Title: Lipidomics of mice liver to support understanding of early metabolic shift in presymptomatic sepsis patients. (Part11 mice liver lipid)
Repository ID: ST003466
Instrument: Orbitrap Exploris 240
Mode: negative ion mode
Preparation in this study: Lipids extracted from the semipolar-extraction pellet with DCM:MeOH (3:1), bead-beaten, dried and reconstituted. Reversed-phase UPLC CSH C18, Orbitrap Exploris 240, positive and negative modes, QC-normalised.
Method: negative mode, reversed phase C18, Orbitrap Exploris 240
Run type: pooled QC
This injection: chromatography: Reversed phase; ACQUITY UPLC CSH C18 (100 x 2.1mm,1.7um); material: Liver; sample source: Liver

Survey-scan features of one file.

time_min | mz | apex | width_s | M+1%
10.08 | 802.126 | 1.5e5 | 12 | -
10.09 | 596.102 | 8.8e5 | 9 | -
10.09 | 882.553 | 6.9e5 | 14 | 52
10.09 | 1080.190 | 6.3e5 | 11 | -
10.09 | 818.158 | 5.4e5 | 10 | 76
10.09 | 888.550 | 5.0e5 | 16 | 45
10.09 | 847.581 | 4.6e5 | 15 | 48
10.09 | 914.553 | 3.7e5 | 14 | -
10.09 | 203.087 | 2.6e5 | 13 | -
10.09 | 1158.494 | 2.4e5 | 16 | 54
10.09 | 1034.554 | 2.3e5 | 18 | -
10.09 | 940.161 | 1.9e5 | 10 | 77
10.09 | 1044.509 | 1.9e5 | 16 | -
10.09 | 951.233 | 1.8e5 | 14 | -
10.09 | 491.359 | 1.6e5 | 13 | -
10.09 | 979.526 | 1.5e5 | 9 | 73
10.09 | 916.564 | 1.4e5 | 16 | -
10.09 | 203.074 | 1.4e5 | 12 | -
10.10 | 202.079 | 1.1e6 | 14 | 13
10.10 | 1011.207 | 6.0e5 | 9 | -
10.10 | 967.569 | 4.7e5 | 16 | -
10.10 | 727.108 | 3.2e5 | 10 | 70
10.10 | 950.526 | 3.0e5 | 15 | -
10.10 | 1097.528 | 2.2e5 | 18 | 38
10.10 | 939.160 | 1.8e5 | 9 | -
10.10 | 1133.134 | 1.4e5 | 12 | -
10.10 | 864.165 | 1.4e5 | 8 | 71
10.11 | 1012.205 | 6.2e5 | 9 | 88
10.11 | 821.566 | 5.5e5 | 14 | -
10.11 | 944.571 | 3.8e5 | 12 | 77
10.11 | 1090.507 | 3.2e5 | 15 | 62
10.11 | 207.976 | 2.9e5 | 20 | -
10.11 | 982.539 | 2.4e5 | 16 | -
10.11 | 823.564 | 2.1e5 | 14 | 32
10.12 | 1007.164 | 1.2e6 | 12 | 88
10.12 | 1028.536 | 9.3e5 | 16 | 53
10.12 | 1079.188 | 6.6e5 | 10 | -
10.12 | 921.150 | 6.1e5 | 8 | 78
10.12 | 1081.188 | 5.9e5 | 12 | 67
10.12 | 1001.173 | 3.9e5 | 12 | 99
10.12 | 915.560 | 2.9e5 | 15 | -
10.12 | 1053.168 | 2.8e5 | 21 | -
10.12 | 1055.168 | 2.7e5 | 18 | 54
10.12 | 801.127 | 2.0e5 | 14 | -
10.12 | 1130.169 | 2.0e5 | 12 | -
10.12 | 1006.169 | 1.5e5 | 10 | -
10.12 | 445.084 | 1.4e5 | 10 | -
10.13 | 1003.170 | 4.7e5 | 12 | 81
10.13 | 1127.168 | 3.5e5 | 12 | 105
10.13 | 1096.524 | 3.4e5 | 18 | -
10.13 | 924.149 | 2.8e5 | 8 | -
10.13 | 964.571 | 1.9e5 | 13 | -
10.13 | 956.537 | 1.8e5 | 17 | -
10.14 | 1037.118 | 4.5e5 | 7 | 84
10.14 | 1036.117 | 4.3e5 | 7 | -
10.14 | 1074.093 | 2.9e5 | 8 | 70
10.14 | 1072.095 | 2.5e5 | 7 | 90
10.14 | 1100.088 | 2.3e5 | 7 | 90
10.14 | 1035.563 | 2.1e5 | 16 | -
10.14 | 890.550 | 1.9e5 | 16 | -
10.14 | 983.547 | 1.8e5 | 14 | -
10.14 | 1110.117 | 1.8e5 | 8 | 81
10.14 | 901.587 | 1.7e5 | 14 | -
10.14 | 1021.516 | 1.6e5 | 12 | 50
10.14 | 1045.518 | 1.6e5 | 14 | -
10.14 | 1012.559 | 1.6e5 | 16 | 78
10.15 | 1102.088 | 2.6e5 | 8 | 82
10.15 | 1018.511 | 2.2e5 | 17 | 62
10.15 | 951.530 | 1.6e5 | 16 | -
10.17 | 716.523 | 1.2e6 | 14 | 48
10.17 | 235.926 | 3.3e5 | 3 | -
10.17 | 249.978 | 3.2e5 | 5 | -
10.17 | 239.949 | 1.9e5 | 7 | -
10.18 | 1083.184 | 1.9e5 | 19 | -
10.20 | 856.606 | 1.1e6 | 15 | 51
10.21 | 953.122 | 9.4e5 | 13 | 93
10.21 | 935.111 | 3.8e5 | 11 | -
10.21 | 718.529 | 1.7e5 | 14 | -
10.23 | 937.111 | 3.3e5 | 12 | -
10.23 | 924.594 | 1.4e5 | 10 | 55
10.24 | 1139.154 | 5.4e5 | 9 | 94
10.24 | 1063.137 | 4.2e5 | 10 | 69
10.24 | 1088.158 | 3.3e5 | 5 | 98
10.24 | 1061.139 | 3.1e5 | 9 | 93
10.25 | 1187.135 | 3.9e5 | 8 | 101
10.25 | 219.845 | 3.3e5 | 9 | -
10.25 | 1113.135 | 1.9e5 | 9 | -
10.25 | 858.613 | 1.8e5 | 14 | -
10.26 | 207.837 | 1.7e5 | 7 | -
10.27 | 440.889 | 2.4e5 | 12 | -
10.27 | 221.842 | 2.2e5 | 10 | -
10.27 | 310.931 | 2.0e5 | 10 | -
10.27 | 508.876 | 1.5e5 | 10 | -
10.28 | 242.943 | 4.0e5 | 12 | -
10.28 | 288.936 | 2.7e5 | 14 | -
10.28 | 378.918 | 1.6e5 | 10 | -
10.29 | 917.186 | 1.1e6 | 5 | 81
10.29 | 928.080 | 2.2e5 | 5 | 63
10.29 | 372.901 | 2.1e5 | 11 | -
10.29 | 926.081 | 2.0e5 | 5 | -
10.31 | 977.164 | 4.5e5 | 5 | 83
10.31 | 936.112 | 3.9e5 | 11 | -
10.31 | 938.109 | 2.6e5 | 10 | 65
10.31 | 1006.120 | 2.2e5 | 5 | 53
10.31 | 927.082 | 1.9e5 | 5 | -
10.32 | 903.152 | 4.6e5 | 7 | 73
10.32 | 945.182 | 3.3e5 | 7 | 63
10.32 | 971.202 | 1.9e5 | 6 | 88
10.33 | 943.184 | 2.9e5 | 6 | -
10.33 | 944.185 | 2.8e5 | 5 | -
10.33 | 996.081 | 2.1e5 | 12 | 90
10.34 | 1067.219 | 2.3e5 | 5 | 76
10.34 | 1129.115 | 1.6e5 | 5 | 101
10.34 | 1027.455 | 1.4e5 | 3 | -
10.35 | 1090.124 | 3.2e5 | 6 | -
10.35 | 1070.218 | 2.2e5 | 6 | 57
10.35 | 1149.198 | 2.0e5 | 7 | -
10.36 | 1165.123 | 2.7e5 | 6 | -
10.36 | 1102.213 | 2.4e5 | 8 | -
10.36 | 892.605 | 2.1e5 | 11 | -
10.37 | 730.106 | 2.9e5 | 11 | -
10.37 | 970.501 | 2.8e5 | 18 | -
10.37 | 908.464 | 1.6e5 | 3 | -
10.38 | 461.116 | 1.1e6 | 8 | 38
10.38 | 728.108 | 8.8e5 | 9 | -
10.38 | 889.196 | 5.9e5 | 9 | 63
10.38 | 1013.199 | 4.3e5 | 10 | 63
10.38 | 1166.121 | 3.5e5 | 21 | -
10.38 | 887.488 | 2.7e5 | 16 | -
10.38 | 671.098 | 2.4e5 | 5 | -
10.38 | 1174.152 | 2.3e5 | 6 | -
10.38 | 899.505 | 1.7e5 | 3 | -
10.38 | 1177.151 | 1.6e5 | 5 | -
10.39 | 1119.137 | 6.8e5 | 21 | 62
10.39 | 789.144 | 6.1e5 | 6 | 71
10.39 | 966.490 | 3.2e5 | 14 | -
10.39 | 1152.131 | 2.8e5 | 14 | -
10.39 | 749.134 | 2.5e5 | 5 | -
10.39 | 1168.119 | 2.1e5 | 5 | -
10.39 | 981.463 | 2.0e5 | 6 | 83
10.39 | 929.516 | 1.9e5 | 5 | -
10.40 | 1128.172 | 6.1e5 | 5 | -
10.40 | 1011.201 | 5.1e5 | 9 | -
10.40 | 1080.173 | 4.8e5 | 10 | -
10.40 | 1079.170 | 4.3e5 | 6 | -
10.40 | 1034.246 | 3.7e5 | 9 | -
10.40 | 918.486 | 2.2e5 | 17 | -
10.40 | 912.469 | 2.2e5 | 12 | -
10.40 | 995.078 | 2.2e5 | 6 | -
10.40 | 911.466 | 1.8e5 | 5 | -
10.41 | 727.107 | 1.3e6 | 10 | -
10.41 | 902.513 | 1.1e6 | 16 | 66
10.41 | 1089.123 | 6.5e5 | 8 | -
10.41 | 507.121 | 5.5e5 | 10 | 40
10.41 | 826.496 | 3.3e5 | 12 | -
10.41 | 226.025 | 2.2e5 | 7 | -
10.42 | 729.106 | 7.7e5 | 9 | -
10.42 | 824.497 | 6.4e5 | 16 | -
10.42 | 748.135 | 6.3e5 | 10 | -
10.42 | 898.502 | 5.6e5 | 13 | -
10.42 | 1154.130 | 3.8e5 | 10 | -
10.42 | 256.568 | 2.4e5 | 11 | -
10.42 | 256.317 | 2.3e5 | 12 | -
10.42 | 914.472 | 2.3e5 | 13 | 75
10.42 | 256.817 | 2.3e5 | 11 | -
10.42 | 297.153 | 1.4e5 | 15 | -
10.43 | 1047.239 | 7.0e5 | 14 | -
10.43 | 1055.247 | 5.0e5 | 12 | -
10.43 | 766.446 | 4.3e5 | 12 | -
10.43 | 227.495 | 2.7e5 | 10 | -
10.43 | 928.513 | 2.6e5 | 16 | -
10.43 | 892.485 | 2.3e5 | 18 | -
10.43 | 731.105 | 1.9e5 | 6 | -
10.43 | 952.233 | 1.4e5 | 16 | -
10.45 | 836.532 | 8.6e5 | 12 | 26
10.45 | 1006.245 | 2.2e5 | 7 | -
10.45 | 970.440 | 2.2e5 | 14 | -
10.45 | 913.482 | 1.8e5 | 15 | -
10.46 | 298.047 | 9.7e5 | 9 | -
10.46 | 1139.237 | 4.8e5 | 18 | -
10.46 | 1027.438 | 3.6e5 | 10 | -
10.46 | 1153.129 | 3.6e5 | 13 | -
10.46 | 1122.138 | 3.6e5 | 4 | 104
10.46 | 1039.230 | 3.2e5 | 12 | 74
10.46 | 829.534 | 2.8e5 | 12 | -
10.46 | 1038.229 | 2.7e5 | 14 | -
10.46 | 315.058 | 1.8e5 | 10 | -
10.46 | 421.226 | 1.7e5 | 7 | -
10.46 | 953.470 | 1.5e5 | 7 | -
10.47 | 1054.248 | 9.4e5 | 14 | -
10.47 | 965.487 | 8.0e5 | 15 | -
10.47 | 299.044 | 7.2e5 | 8 | -
10.47 | 803.196 | 5.1e5 | 8 | 69
10.47 | 1050.251 | 4.1e5 | 13 | -
10.47 | 729.177 | 4.1e5 | 8 | -
10.47 | 1043.177 | 2.3e5 | 12 | 89
10.47 | 256.560 | 2.0e5 | 10 | -
10.47 | 996.504 | 1.6e5 | 7 | -
10.48 | 742.539 | 9.2e5 | 12 | 43
10.48 | 1026.109 | 6.3e5 | 10 | 100
10.48 | 1027.107 | 5.5e5 | 10 | 64
10.48 | 880.520 | 4.8e5 | 12 | 67
10.48 | 886.482 | 4.4e5 | 16 | -
10.48 | 952.143 | 4.1e5 | 7 | -
10.48 | 203.074 | 4.0e5 | 12 | -
10.48 | 1059.231 | 3.7e5 | 9 | -
10.48 | 951.142 | 3.4e5 | 10 | -
10.48 | 730.178 | 3.3e5 | 6 | 42
10.48 | 1128.124 | 3.1e5 | 3 | -
10.48 | 1155.132 | 3.1e5 | 10 | -
10.48 | 1070.218 | 3.1e5 | 13 | -
10.49 | 203.087 | 9.7e5 | 10 | -
10.49 | 864.506 | 7.7e5 | 14 | -
10.49 | 1022.213 | 7.4e5 | 21 | -
10.49 | 850.500 | 5.5e5 | 14 | 76
10.49 | 1137.247 | 5.2e5 | 12 | 86
10.49 | 201.071 | 3.9e5 | 8 | -
10.49 | 1048.237 | 3.6e5 | 11 | 41
10.49 | 1094.441 | 3.2e5 | 17 | 91
10.49 | 1061.231 | 3.2e5 | 14 | 75
10.49 | 1056.244 | 3.1e5 | 11 | -
10.49 | 317.072 | 2.8e5 | 7 | -
10.49 | 980.457 | 2.5e5 | 7 | 58
10.49 | 1031.167 | 1.7e5 | 6 | -
10.49 | 256.310 | 1.7e5 | 10 | -
10.49 | 256.809 | 1.7e5 | 10 | -
10.50 | 964.484 | 1.3e6 | 16 | -
10.50 | 1033.473 | 2.7e5 | 17 | -
10.50 | 1174.150 | 2.3e5 | 7 | -
10.50 | 948.508 | 2.2e5 | 8 | -
10.50 | 749.133 | 1.5e5 | 7 | -
10.50 | 908.466 | 1.4e5 | 7 | -
10.51 | 1175.155 | 3.1e5 | 18 | 81
10.51 | 1129.118 | 3.0e5 | 16 | 71
10.51 | 1121.136 | 2.8e5 | 16 | -
10.51 | 1060.232 | 2.8e5 | 13 | -
10.51 | 1151.128 | 2.0e5 | 17 | -
10.52 | 865.509 | 3.9e5 | 13 | -
10.52 | 1069.218 | 3.5e5 | 13 | -
10.52 | 954.459 | 2.6e5 | 16 | -
10.52 | 1142.229 | 2.3e5 | 5 | -
10.52 | 1162.428 | 2.2e5 | 18 | -
10.53 | 1028.170 | 7.3e5 | 7 | 50
10.53 | 641.107 | 5.5e5 | 8 | 51
10.53 | 1032.470 | 5.1e5 | 18 | -
10.53 | 1165.123 | 3.8e5 | 9 | -
10.53 | 1167.121 | 3.1e5 | 21 | 66
10.53 | 801.126 | 2.5e5 | 7 | 82
10.53 | 1069.146 | 2.2e5 | 9 | -
10.53 | 956.121 | 2.2e5 | 8 | -
10.53 | 919.499 | 1.4e5 | 7 | -
10.54 | 1145.199 | 7.1e5 | 18 | 92
10.54 | 825.500 | 3.2e5 | 14 | -
10.54 | 1138.140 | 1.8e5 | 12 | -
10.55 | 1140.233 | 3.0e5 | 20 | 66
10.55 | 1100.459 | 1.9e5 | 7 | -
10.55 | 1071.218 | 1.9e5 | 13 | -
10.55 | 827.498 | 1.5e5 | 7 | -
10.55 | 1072.150 | 1.4e5 | 9 | -
10.56 | 1164.121 | 3.1e5 | 21 | -
10.56 | 598.100 | 2.6e5 | 8 | 54
10.56 | 1067.219 | 2.2e5 | 9 | -
10.56 | 854.591 | 1.4e5 | 13 | -
10.58 | 891.179 | 1.6e5 | 8 | -
10.59 | 1104.111 | 1.3e6 | 27 | 99
10.59 | 1108.109 | 1.2e6 | 16 | -
10.59 | 860.541 | 2.6e5 | 10 | 50
10.59 | 1163.202 | 1.7e5 | 12 | -
10.59 | 892.178 | 1.7e5 | 7 | -
10.60 | 945.182 | 2.8e5 | 7 | 58
10.60 | 1071.149 | 1.9e5 | 9 | -
10.60 | 922.513 | 1.5e5 | 7 | -
10.61 | 879.128 | 2.1e5 | 13 | 53
10.61 | 971.197 | 1.5e5 | 8 | -
10.62 | 1107.110 | 1.4e6 | 27 | -
10.62 | 1109.107 | 6.8e5 | 27 | 61
10.62 | 1011.201 | 6.1e5 | 11 | 75
10.62 | 943.185 | 1.9e5 | 10 | 89
10.62 | 1142.082 | 1.9e5 | 13 | -
10.62 | 978.165 | 1.7e5 | 7 | -
10.62 | 1128.114 | 1.6e5 | 11 | -
10.64 | 965.195 | 1.4e6 | 12 | 92
10.64 | 803.104 | 4.9e5 | 11 | -
10.64 | 969.190 | 4.4e5 | 13 | 58
10.64 | 804.105 | 4.2e5 | 10 | -
10.64 | 805.104 | 3.7e5 | 9 | 54
10.64 | 1003.168 | 1.8e5 | 12 | -
10.64 | 1005.164 | 1.4e5 | 10 | -
10.65 | 875.145 | 5.9e5 | 11 | 83
10.65 | 1140.218 | 1.7e5 | 5 | -
10.65 | 1001.171 | 1.6e5 | 11 | 88
10.66 | 584.526 | 2.3e5 | 9 | 43
10.66 | 1143.080 | 1.4e5 | 12 | 102
10.67 | 1004.168 | 1.5e5 | 10 | -
10.69 | 1128.176 | 2.9e5 | 20 | 78
10.83 | 705.512 | 2.5e5 | 10 | 47
10.84 | 776.340 | 3.0e5 | 11 | 55
10.84 | 786.369 | 1.9e5 | 9 | 38
10.85 | 891.176 | 3.6e5 | 9 | 82
10.85 | 977.152 | 3.1e5 | 11 | 78
10.85 | 800.497 | 2.5e5 | 12 | -
10.85 | 818.591 | 2.5e5 | 14 | 61
10.86 | 743.139 | 9.4e5 | 9 | 67
10.86 | 878.513 | 3.9e5 | 13 | 54
10.86 | 801.126 | 2.6e5 | 9 | 76
10.86 | 826.500 | 1.5e5 | 11 | -
10.86 | 827.512 | 1.4e5 | 12 | 40
10.86 | 856.521 | 1.4e5 | 11 | -
10.87 | 810.526 | 1.3e6 | 12 | 50
10.87 | 940.484 | 5.0e5 | 12 | 48
10.87 | 1131.132 | 4.2e5 | 10 | 100
10.87 | 777.473 | 3.7e5 | 10 | 47
10.87 | 880.606 | 3.2e5 | 12 | 51
10.87 | 1008.471 | 2.1e5 | 13 | 69
10.88 | 872.496 | 7.3e5 | 12 | 52
10.88 | 221.025 | 6.0e5 | 29 | -
10.88 | 840.507 | 2.2e5 | 11 | 50
10.88 | 252.997 | 1.9e5 | 25 | -
10.90 | 210.950 | 1.2e6 | 33 | -
10.90 | 256.955 | 1.1e6 | 33 | -
10.90 | 493.242 | 6.5e5 | 20 | 28
10.90 | 862.487 | 1.4e5 | 13 | 55
10.91 | 953.122 | 8.2e5 | 11 | 86
10.91 | 346.018 | 3.3e5 | 19 | 17
10.91 | 812.532 | 1.8e5 | 11 | -
10.92 | 924.594 | 3.1e5 | 13 | 60
10.92 | 1075.165 | 3.1e5 | 11 | -
10.92 | 1090.158 | 2.3e5 | 28 | -
10.92 | 986.564 | 1.8e5 | 12 | -
10.92 | 1199.120 | 1.6e5 | 11 | 108
10.93 | 1071.166 | 8.7e5 | 11 | 97
10.93 | 299.002 | 4.9e5 | 29 | -
10.93 | 1002.454 | 1.6e5 | 12 | -
10.94 | 228.960 | 1.6e5 | 36 | -
10.95 | 1139.154 | 3.6e5 | 17 | 94
10.95 | 1063.136 | 2.6e5 | 26 | 70
10.95 | 1076.165 | 1.5e5 | 10 | 48
10.96 | 219.845 | 4.2e5 | 111 | -
10.96 | 341.049 | 3.3e5 | 151 | -
10.96 | 1061.138 | 2.1e5 | 25 | 102
10.97 | 774.544 | 6.1e5 | 12 | 49
10.97 | 750.544 | 4.2e5 | 12 | 48
10.97 | 1088.158 | 2.5e5 | 27 | 93
10.97 | 769.558 | 2.1e5 | 13 | -
10.98 | 255.822 | 1.4e5 | 108 | -
10.99 | 249.978 | 3.6e5 | 3 | -
10.99 | 221.842 | 2.7e5 | 110 | -
10.99 | 235.926 | 2.6e5 | 4 | -
10.99 | 207.837 | 2.5e5 | 91 | -
10.99 | 215.868 | 2.2e5 | 15 | -
10.99 | 239.949 | 2.0e5 | 3 | -
10.99 | 225.897 | 1.6e5 | 4 | -
10.99 | 217.866 | 1.6e5 | 15 | -
11.05 | 790.596 | 1.7e5 | 15 | 43
11.14 | 1198.030 | 1.7e5 | 14 | 75
11.16 | 1187.136 | 2.7e5 | 23 | 104
11.16 | 804.553 | 2.2e5 | 11 | 60
11.17 | 869.610 | 1.4e5 | 13 | 30
11.21 | 868.607 | 2.6e5 | 14 | -
11.29 | 1071.168 | 3.9e5 | 11 | 93
11.34 | 1051.190 | 1.4e5 | 11 | 76
11.36 | 988.046 | 1.0e6 | 9 | 63
11.36 | 986.048 | 7.7e5 | 9 | 78
11.36 | 996.077 | 4.8e5 | 7 | 84
11.36 | 978.018 | 3.1e5 | 7 | 70
11.36 | 976.018 | 1.7e5 | 8 | 82
11.36 | 1006.104 | 1.6e5 | 4 | 69
11.36 | 1010.129 | 1.5e5 | 7 | 79
11.38 | 977.153 | 1.3e6 | 11 | 79
11.38 | 949.158 | 3.1e5 | 11 | 81
11.38 | 861.184 | 2.5e5 | 9 | 69
11.38 | 815.178 | 1.9e5 | 11 | 82
11.39 | 747.136 | 2.1e5 | 11 | -
11.54 | 780.554 | 3.2e5 | 14 | 51
11.57 | 893.155 | 1.4e5 | 11 | 82
11.61 | 1063.137 | 1.4e5 | 25 | 75
11.67 | 1114.138 | 1.5e5 | 17 | -
11.68 | 844.607 | 3.9e5 | 14 | 55
11.68 | 792.554 | 3.5e5 | 12 | 56
11.71 | 768.554 | 8.7e5 | 13 | 48
11.72 | 953.121 | 1.9e5 | 19 | 87
11.73 | 1027.161 | 1.1e6 | 18 | 61
11.74 | 1187.135 | 1.6e5 | 14 | 92
11.77 | 1030.157 | 2.1e5 | 16 | 43
11.87 | 1116.212 | 1.5e5 | 12 | 90
11.87 | 882.622 | 1.5e5 | 15 | 54
11.88 | 1231.194 | 1.5e5 | 13 | 91
11.89 | 750.544 | 5.9e5 | 13 | 50
11.97 | 1057.225 | 2.1e5 | 13 | 88
12.00 | 803.628 | 3.6e5 | 13 | 47
12.01 | 829.643 | 3.9e5 | 15 | 56
12.01 | 1032.190 | 1.7e5 | 10 | 57
12.02 | 780.554 | 5.7e5 | 12 | 51
12.02 | 1080.191 | 4.5e5 | 11 | -
12.03 | 1028.182 | 5.2e5 | 9 | 92
12.03 | 1092.060 | 2.1e5 | 12 | 100
12.03 | 876.145 | 1.5e5 | 15 | 87
12.04 | 1127.169 | 7.4e5 | 12 | -
12.04 | 1129.169 | 6.5e5 | 11 | 61
12.04 | 1001.172 | 5.7e5 | 11 | 88
